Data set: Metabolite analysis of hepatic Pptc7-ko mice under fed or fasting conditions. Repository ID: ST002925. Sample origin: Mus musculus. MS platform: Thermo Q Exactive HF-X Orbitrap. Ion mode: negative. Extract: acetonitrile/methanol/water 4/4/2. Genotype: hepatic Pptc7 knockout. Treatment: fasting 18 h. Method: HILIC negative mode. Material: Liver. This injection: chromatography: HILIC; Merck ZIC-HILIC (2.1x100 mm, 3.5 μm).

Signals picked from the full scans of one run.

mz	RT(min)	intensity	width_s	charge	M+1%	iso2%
223.0194	0.62	3.6e6	6	1	8	-
130.9430	0.62	2.2e6	2	-	-	-
276.9912	0.62	7.5e5	5	-	-	-
156.9899	0.63	4.4e6	6	-	-	-
124.0006	0.63	3.4e6	6	-	-	-
100.9325	0.63	2.8e6	2	-	-	-
337.2358	0.63	2.2e6	13	1	23	-
844.5103	0.63	2.1e6	5	1	49	-
305.0227	0.63	1.6e6	5	-	-	-
103.9756	0.63	1.5e6	7	-	-	-
286.9506	0.63	1.1e6	7	-	-	-
712.4921	0.63	9.6e5	8	1	45	-
414.1678	0.63	9.6e5	4	-	-	-
820.5115	0.63	9.3e5	5	1	57	-
848.5404	0.63	8.7e5	6	1	50	-
114.9348	0.63	7.0e5	4	-	-	-
116.9714	0.63	6.3e5	9	-	-	-
387.0258	0.63	6.1e5	3	-	-	-
790.5384	0.64	4.9e6	8	1	45	19
740.5228	0.64	4.8e6	6	1	47	-
169.0165	0.64	3.9e6	7	-	-	-
742.5388	0.64	3.3e6	5	1	40	11
235.9531	0.64	3.0e6	10	-	-	-
333.1107	0.64	1.8e6	5	1	28	34
857.5169	0.64	1.5e6	6	-	-	-
360.1295	0.64	9.2e5	5	-	-	-
91.0291	0.64	8.2e5	7	-	-	-
418.9126	0.64	6.2e5	3	-	-	-
832.5108	0.64	6.0e5	5	-	-	-
188.9855	0.65	5.1e6	3	-	-	-
116.9274	0.65	4.4e6	3	-	-	-
82.9531	0.65	3.7e6	3	-	-	-
599.3201	0.65	2.2e6	6	-	-	-
186.9728	0.65	1.7e6	4	-	-	-
112.6919	0.65	1.3e6	4	-	-	-
736.4903	0.65	1.2e6	6	1	61	-
595.2881	0.65	7.8e5	5	-	-	-
286.9116	0.65	6.7e5	4	-	-	-
208.9339	0.66	1.8e6	15	-	-	-
723.4800	0.66	6.6e5	6	2	68	-
138.9518	0.66	6.4e5	4	-	-	-
856.5096	0.66	5.9e5	7	-	-	-
437.2400	0.67	8.4e5	12	-	-	-
248.1322	0.67	2.5e6	4	-	-	-
112.6904	0.67	1.9e6	3	-	-	-
113.2794	0.67	1.9e6	6	-	-	-
275.1432	0.67	1.8e6	5	-	-	-
246.9400	0.67	1.6e6	5	-	-	-
375.2203	0.67	7.3e5	13	-	-	-
386.2367	0.68	1.8e6	4	1	36	-
432.2207	0.68	1.3e6	4	1	25	-
114.9350	0.68	1.2e6	4	-	-	-
388.2528	0.68	8.2e5	4	-	-	-
116.9274	0.69	5.2e6	3	-	-	-
172.9400	0.69	1.7e6	4	-	-	-
112.6269	0.69	1.0e6	4	-	-	-
384.2211	0.69	9.3e5	4	-	-	-
171.1382	0.69	8.0e5	3	-	-	-
299.2588	0.69	6.5e5	5	-	-	-
113.5422	0.69	6.4e5	3	-	-	-
337.0384	0.70	2.4e6	6	1	13	-
362.2369	0.70	1.3e6	4	-	-	-
358.2052	0.70	1.1e6	4	-	-	-
360.2211	0.70	1.1e6	3	-	-	-
134.8936	0.70	1.0e6	6	-	-	-
210.9620	0.70	7.8e5	8	-	-	-
112.3729	0.70	6.3e5	3	-	-	-
101.9327	0.70	6.1e5	6	-	-	-
130.9431	0.71	5.8e6	9	-	-	-
332.1897	0.71	3.1e6	4	1	14	-
330.1745	0.71	2.2e6	4	-	-	-
627.4989	0.71	1.5e6	3	1	54	-
212.0051	0.71	1.4e6	4	-	-	-
239.1261	0.71	1.4e6	3	-	-	-
356.1896	0.71	1.3e6	5	1	23	-
294.1378	0.71	1.1e6	4	-	-	-
132.9224	0.71	5.9e5	6	-	-	-
135.9700	0.72	3.0e6	11	-	-	-
271.2276	0.72	2.5e6	4	1	20	-
354.1742	0.72	2.3e6	4	1	22	-
115.9195	0.72	1.1e6	9	-	-	-
334.2055	0.72	7.3e5	4	-	-	-
131.9432	0.72	7.0e5	8	-	-	-
377.2360	0.72	6.6e5	8	-	-	-
105.9190	0.73	3.3e6	3	-	-	-
143.1068	0.73	1.5e6	4	-	-	-
344.1531	0.73	8.1e5	4	-	-	-
202.0537	0.73	2.5e6	4	-	-	-
200.9890	0.73	2.2e6	4	-	-	-
103.9199	0.73	1.5e6	3	-	-	-
306.1742	0.73	9.2e5	3	-	-	-
736.5209	0.74	3.4e6	3	1	41	-
304.1584	0.74	2.4e6	3	1	15	-
269.2120	0.74	2.0e6	6	1	22	-
129.0911	0.74	8.4e5	5	-	-	-
328.1585	0.74	7.9e5	6	-	-	-
162.9019	0.74	6.8e5	3	-	-	-
260.0231	0.75	3.7e6	3	-	-	-
243.1961	0.75	2.7e6	3	1	19	-
353.0333	0.75	2.3e6	3	-	-	-
158.9515	0.75	1.1e6	4	-	-	-
272.0596	0.75	8.6e5	3	-	-	-
267.1963	0.75	7.4e5	3	-	-	-
435.2021	0.77	2.5e6	3	1	26	-
182.0451	0.77	2.2e6	5	-	-	-
241.1805	0.77	2.0e6	4	-	-	-
156.9448	0.77	2.0e6	4	-	-	-
115.0753	0.77	1.1e6	7	-	-	-
96.0080	0.77	8.5e5	6	-	-	-
316.1220	0.77	8.4e5	4	-	-	-
257.9897	0.77	6.7e5	6	-	-	-
302.1428	0.77	6.4e5	6	-	-	-
278.1427	0.77	6.1e5	3	-	-	-
313.2382	0.77	6.0e5	6	-	-	-
194.9597	0.77	5.9e5	3	-	-	-
234.9212	0.78	4.5e6	16	-	-	-
370.8684	0.78	2.9e6	11	1	31	-
499.3082	0.78	2.6e6	3	1	33	-
236.1050	0.78	2.6e6	3	-	-	-
312.8982	0.78	2.1e6	13	-	-	-
221.1542	0.78	2.0e6	3	1	17	-
494.2946	0.78	1.5e6	5	1	35	-
471.1150	0.78	1.3e6	3	-	-	-
435.8605	0.78	1.1e6	12	-	-	-
332.1534	0.78	1.0e6	4	-	-	-
215.1647	0.78	1.0e6	5	-	-	-
91.0291	0.78	1.0e6	11	-	-	-
185.1175	0.78	1.0e6	13	-	-	-
228.0695	0.78	1.0e6	3	-	-	-
220.1463	0.78	8.1e5	3	-	-	-
155.9460	0.78	8.1e5	14	-	-	-
512.8383	0.78	7.0e5	14	-	-	-
430.8351	0.78	6.9e5	10	-	-	-
276.1272	0.78	6.8e5	4	-	-	-
309.1707	0.78	6.6e5	5	-	-	-
171.1018	0.79	2.1e6	19	-	-	-
127.0139	0.79	1.3e6	5	-	-	-
214.1443	0.79	9.1e5	5	-	-	-
85.0033	0.80	2.1e6	60	-	-	-
188.0380	0.80	1.8e6	4	-	-	-
294.8878	0.80	1.7e6	14	-	-	-
492.2788	0.80	1.3e6	4	1	38	-
157.0861	0.80	1.1e6	29	-	-	-
285.2069	0.80	7.5e5	8	-	-	-
356.1031	0.80	7.2e5	9	-	-	-
232.9786	0.81	4.4e6	56	-	-	-
248.9386	0.81	2.6e6	3	-	-	-
501.3222	0.81	1.8e6	4	1	41	-
349.2016	0.81	1.5e6	6	1	21	-
267.1599	0.81	1.1e6	18	1	22	-
817.5027	0.81	1.0e6	5	1	52	-
287.9940	0.81	8.0e5	9	-	-	-
101.0233	0.81	7.5e5	8	-	-	-
310.9560	0.81	7.4e5	13	-	-	-
210.9311	0.81	7.0e5	9	-	-	-
819.5175	0.81	6.9e5	5	-	-	-
396.8760	0.81	6.7e5	50	-	-	-
207.0115	0.81	5.8e5	4	-	-	-
372.8649	0.81	5.8e5	8	-	-	-
173.9566	0.82	3.2e6	56	1	15	-
174.9539	0.82	2.2e6	26	-	-	-
476.2475	0.82	1.7e6	4	1	30	-
351.2192	0.82	1.6e6	15	-	-	-
336.9094	0.82	1.4e6	57	1	19	-
305.0228	0.82	1.4e6	10	-	-	-
474.2324	0.82	1.3e6	4	1	24	-
396.9304	0.82	1.3e6	50	-	-	-
329.1539	0.82	1.1e6	4	-	-	-
250.1115	0.82	8.3e5	4	-	-	-
180.0329	0.82	7.0e5	7	-	-	-
294.9420	0.82	6.9e5	10	-	-	-
235.9731	0.82	6.6e5	46	-	-	-
199.0064	0.82	6.1e5	4	-	-	-
482.2945	0.82	6.0e5	4	-	-	-
254.9606	0.83	3.3e6	57	-	-	-
181.9909	0.83	2.1e6	4	-	-	-
414.8867	0.83	1.6e6	57	1	31	15
388.2275	0.83	8.4e5	4	-	-	-
276.9426	0.83	7.5e5	46	-	-	-
293.2122	0.83	6.0e5	5	-	-	-
771.5179	0.84	1.3e6	4	1	50	-
293.0633	0.84	1.2e6	7	-	-	-
769.5024	0.84	1.1e6	4	1	42	-
253.1442	0.84	1.0e6	18	-	-	-
336.9635	0.84	7.0e5	19	-	-	-
209.1541	0.84	5.9e5	12	-	-	-
83.0240	0.85	7.7e5	13	-	-	-
346.1693	0.85	6.0e5	12	-	-	-
137.0234	0.86	3.1e6	8	1	8	-
253.0173	0.86	1.0e6	3	-	-	-
142.9523	0.86	5.0e6	3	-	-	-
138.9397	0.86	4.0e6	3	-	-	-
193.9498	0.86	1.3e6	4	-	-	-
241.9947	0.86	1.1e6	7	-	-	-
139.9778	0.86	9.9e5	4	-	-	-
157.9000	0.88	2.3e6	3	-	-	-
178.8796	0.89	2.9e6	7	-	-	-
311.0607	0.89	1.6e6	4	-	-	-
180.8781	0.89	1.2e6	8	-	-	-
186.0513	0.89	1.1e6	3	-	-	-
171.0113	0.89	1.1e6	8	-	-	-
314.0352	0.89	1.1e6	3	-	-	-
353.1603	0.89	9.5e5	2	-	-	-
90.0008	0.89	8.1e5	3	-	-	-
340.1177	0.89	7.1e5	2	-	-	-
146.9074	0.90	5.6e6	28	-	-	-
333.1850	0.90	5.2e6	9	1	15	-
148.9057	0.90	2.4e6	22	-	-	-
305.1715	0.90	1.7e6	15	1	17	-
206.9963	0.90	1.2e6	6	-	-	-
188.0016	0.90	9.6e5	3	-	-	-
393.0646	0.90	6.2e5	12	-	-	-
341.1600	0.91	8.9e5	5	-	-	-
125.0346	0.94	8.0e5	4	-	-	-
231.9431	0.94	7.7e5	5	-	-	-
244.8968	0.95	2.7e6	4	-	-	-
327.1534	0.95	1.4e6	14	1	17	-
333.1108	0.96	3.7e6	3	1	17	31
340.1398	0.96	2.3e6	3	1	20	-
236.0044	0.96	1.1e6	3	-	-	-
540.3174	0.96	7.5e5	4	1	28	-
146.8492	0.96	7.4e5	3	-	-	-
339.0899	0.96	7.1e5	4	-	-	-
119.9459	0.96	6.9e5	66	-	-	-
308.0113	0.97	3.0e6	3	-	-	-
96.9590	0.99	1.9e6	7	-	-	-
239.1649	0.99	1.3e6	16	-	-	-
400.0046	0.99	9.1e5	3	-	-	-
213.0433	0.99	8.3e5	4	-	-	-
346.2343	1.00	6.3e5	2	-	-	-
335.0228	1.00	6.2e5	5	-	-	-
264.1578	1.00	4.9e6	15	-	-	-
257.1755	1.00	2.6e6	17	1	16	-
142.9565	1.00	2.0e6	9	-	-	-
255.1599	1.00	1.8e6	13	-	-	-
256.1915	1.00	1.2e6	7	-	-	-
283.1183	1.00	1.1e6	4	-	-	-
243.1957	1.00	7.2e5	7	-	-	-
144.9537	1.00	6.5e5	9	-	-	-
324.1788	1.01	4.9e6	15	1	20	-
225.1491	1.01	1.5e6	15	-	-	-
213.1490	1.01	1.5e6	11	-	-	-
217.0170	1.01	9.8e5	7	-	-	-
498.0898	1.01	9.5e5	15	1	37	-
241.9304	1.01	9.2e5	9	-	-	-
455.1379	1.01	8.8e5	6	-	-	-
242.4174	1.01	8.0e5	10	-	-	-
222.0801	1.02	9.0e5	7	-	-	-
143.0704	1.02	7.1e5	22	-	-	-
228.1600	1.03	5.8e6	8	1	14	-
135.0441	1.03	3.8e6	14	1	10	-
177.0396	1.03	3.5e6	4	-	-	-
416.1411	1.03	1.9e6	9	1	18	-
159.1017	1.03	1.5e6	16	-	-	-
243.1022	1.03	1.5e6	10	1	19	-
346.1802	1.03	1.4e6	5	1	27	-
114.0186	1.03	1.2e6	5	-	-	-
268.0307	1.03	1.1e6	13	-	-	-
215.1647	1.03	8.4e5	8	-	-	-
265.1612	1.03	6.6e5	14	-	-	-
187.1332	1.04	1.1e6	11	-	-	-
149.0598	1.04	9.9e5	11	-	-	-
494.2579	1.04	8.5e5	10	1	39	-
173.1174	1.04	6.6e5	23	-	-	-
507.3410	1.04	6.6e5	6	-	-	-
137.0347	1.04	6.5e5	6	-	-	-
489.3216	1.04	6.1e5	9	-	-	-
254.1757	1.04	6.0e5	6	-	-	-
209.0660	1.04	5.9e5	8	-	-	-
233.0119	1.07	9.2e5	4	-	-	-
244.0281	1.07	6.1e5	5	-	-	-
243.0440	1.08	1.9e6	10	1	12	-
356.1031	1.08	1.7e6	5	-	-	-
244.8967	1.08	1.3e6	4	-	-	-
251.0153	1.08	9.7e5	6	-	-	-
296.0818	1.08	8.0e5	4	-	-	-
359.0777	1.08	7.5e5	3	-	-	-
510.2526	1.09	1.7e6	9	1	32	-
189.0332	1.09	1.2e6	10	-	-	-
496.2736	1.10	5.7e6	12	1	29	-
73.0284	1.10	1.3e6	33	-	-	-
599.3200	1.10	2.0e6	29	-	-	-
773.5336	1.10	1.7e6	4	1	52	29
80.9641	1.10	1.6e6	6	-	-	-
745.5025	1.10	1.6e6	4	1	54	-
359.1861	1.10	8.4e5	7	-	-	-
304.0783	1.11	3.2e6	8	1	11	-
149.9437	1.11	1.3e6	27	-	-	-
155.8732	1.11	9.4e5	19	-	-	-
171.0113	1.11	9.2e5	10	-	-	-
206.9592	1.11	7.2e5	31	-	-	-
125.8992	1.12	2.6e6	32	-	-	-
130.9302	1.12	1.7e6	32	-	-	-
205.0347	1.13	3.1e6	36	-	-	-
164.0378	1.13	1.3e6	12	-	-	-
68.0131	1.13	1.2e6	60	-	-	-
103.9556	1.13	8.3e5	30	-	-	-
500.2855	1.13	6.1e5	14	-	-	-
123.9010	1.14	5.7e6	33	-	-	-
301.1038	1.14	2.0e6	7	1	13	-
134.8641	1.14	9.9e5	13	-	-	-
201.1126	1.14	7.6e5	7	-	-	-
75.0077	1.14	5.8e5	54	-	-	-
132.8669	1.15	1.3e6	14	-	-	-
196.0278	1.16	4.5e6	28	1	5	-
186.1128	1.16	1.5e6	20	-	-	-
208.9339	1.16	1.4e6	27	-	-	-
127.8963	1.16	9.1e5	26	-	-	-
277.0593	1.16	8.9e5	7	-	-	-
166.0501	1.17	8.5e5	11	-	-	-
456.8428	1.17	7.6e5	36	-	-	-
364.1797	1.17	7.4e5	17	-	-	-
248.0785	1.18	4.1e6	8	1	10	-
308.0998	1.18	2.8e6	7	1	12	-
147.9455	1.18	2.5e6	35	-	-	-
311.0743	1.18	1.0e6	10	-	-	-
284.0552	1.18	7.4e5	5	-	-	-
374.8941	1.18	4.2e6	38	-	-	-
474.8534	1.18	1.4e6	38	1	30	21
516.8095	1.18	8.4e5	36	-	-	-
167.9309	1.19	1.9e6	5	-	-	-
594.7870	1.19	6.8e5	31	-	-	-
169.9279	1.19	6.3e5	5	-	-	-
158.9382	1.22	1.5e6	68	-	-	-
129.0183	1.23	3.7e6	26	-	-	-
115.0026	1.23	2.7e6	10	-	-	-
235.9531	1.24	3.3e6	42	-	-	-
254.9062	1.24	1.4e6	57	-	-	-
132.9284	1.24	7.2e5	35	-	-	-
215.8371	1.25	1.1e6	4	-	-	-
116.9334	1.29	5.4e6	56	-	-	-
210.8536	1.29	6.3e5	6	-	-	-
208.8558	1.30	1.0e6	7	-	-	-
95.9334	1.30	9.9e5	5	-	-	-
310.9560	1.31	8.1e5	35	-	-	-
195.9349	1.32	1.3e6	5	-	-	-
199.8900	1.32	8.6e5	5	-	-	-
111.9563	1.32	8.1e5	4	-	-	-
211.0211	1.32	6.0e5	16	-	-	-
91.0291	1.32	1.1e6	41	-	-	-
430.8351	1.32	7.1e5	35	-	-	-
206.0122	1.32	6.6e5	13	-	-	-
294.9420	1.33	7.8e5	31	-	-	-
434.8608	1.34	5.1e6	36	1	25	17
312.8983	1.34	2.3e6	35	-	-	-
294.8877	1.34	2.1e6	35	-	-	-
274.8798	1.34	6.3e5	37	-	-	-
209.0449	1.34	5.8e5	30	-	-	-
315.9267	1.35	1.2e6	53	-	-	-
352.8574	1.35	6.5e5	29	1	29	-
452.8171	1.35	6.5e5	30	1	36	-
311.9013	1.36	3.4e6	36	-	-	-
293.8907	1.36	3.1e6	36	-	-	-
314.8731	1.36	1.6e6	37	-	-	-
313.9306	1.36	1.1e6	35	-	-	-
392.8505	1.36	9.9e5	37	1	27	-
512.8382	1.36	9.1e5	31	1	38	-
135.9700	1.37	2.7e6	11	-	-	-
375.8937	1.37	9.0e5	36	-	-	-
102.0186	1.37	8.1e5	51	-	-	-
594.2718	1.37	6.5e5	21	-	-	-
370.8683	1.38	3.6e6	35	1	27	20
392.9049	1.38	1.5e6	53	1	24	17
115.0390	1.40	2.2e6	28	-	-	-
232.9612	1.40	9.2e5	9	-	-	-
572.8051	1.40	8.4e5	30	-	-	-
234.9285	1.40	8.3e5	36	-	-	-
79.9563	1.40	7.9e5	16	-	-	-
157.9906	1.40	1.1e6	11	-	-	-
136.9903	1.41	2.7e6	12	-	-	-
131.0340	1.41	6.2e5	22	-	-	-
140.9676	1.43	5.7e6	10	-	-	-
332.8837	1.43	1.4e6	56	1	20	16
494.8278	1.43	1.3e6	31	1	35	-
142.9634	1.43	6.3e5	9	-	-	-
376.8903	1.43	6.0e5	38	-	-	-
175.0174	1.47	1.2e6	10	-	-	-
115.0390	1.48	2.2e6	9	-	-	-
159.0289	1.50	5.9e5	15	-	-	-
227.0668	1.51	5.3e6	10	1	9	-
135.9700	1.51	2.8e6	8	-	-	-
500.2948	1.51	1.3e6	18	-	-	-
447.1340	1.51	1.2e6	16	-	-	-
580.2924	1.51	1.0e6	17	1	37	-
254.1007	1.52	6.7e5	19	-	-	-
177.0331	1.52	6.5e5	10	-	-	-
287.0882	1.53	1.6e6	10	-	-	-
510.2526	1.53	1.2e6	21	1	33	-
194.0485	1.54	1.7e6	20	-	-	-
150.0220	1.54	1.5e6	16	-	-	-
181.9943	1.54	7.5e5	8	-	-	-
257.0598	1.54	6.0e5	18	-	-	-
279.9952	1.55	1.6e6	5	-	-	-
159.9644	1.57	5.8e5	34	-	-	-
317.9019	1.59	8.0e5	8	-	-	-
316.9207	1.60	4.2e6	5	-	-	-
162.9390	1.60	3.8e6	6	-	-	-
401.8983	1.60	3.8e6	5	-	-	-
161.9127	1.60	3.7e6	5	-	-	-
209.9484	1.60	2.6e6	5	1	11	15
